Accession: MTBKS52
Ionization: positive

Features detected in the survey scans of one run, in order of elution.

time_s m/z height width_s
957 284.903 2.0e1 3
957 816.449 1.9e1 8
957 593.539 5.6e1 17
957 565.509 5.3e1 4
957 605.528 4.7e1 5
957 609.582 3.5e1 5
957 570.556 3.0e1 7
957 354.358 2.6e1 4
958 611.429 5.8e1 6
958 614.510 4.2e1 8
958 623.579 4.1e1 5
958 498.475 3.6e1 8
958 338.323 2.8e1 6
958 808.497 2.7e1 7
958 514.505 1.6e1 4
958 606.553 8.9e1 29
958 564.514 8.0e1 8
958 582.552 7.3e1 9
958 632.559 7.3e1 13
958 596.569 5.9e1 6
958 569.538 3.4e1 7
958 338.329 3.1e1 9
958 706.657 2.7e1 4
958 223.984 2.4e1 12
958 701.627 1.5e1 5
959 646.583 6.5e1 10
959 524.484 5.3e1 7
959 787.395 3.2e1 3
959 142.993 2.2e1 5
959 682.592 2.2e1 6
959 783.498 1.7e1 3
959 579.242 1.7e1 5
959 580.539 9.0e1 13
959 617.381 8.2e1 4
959 678.634 4.1e1 6
959 702.642 4.0e1 4
959 672.592 3.3e1 5
959 523.464 2.8e1 4
960 397.269 4.9e1 5
960 666.631 4.5e1 8
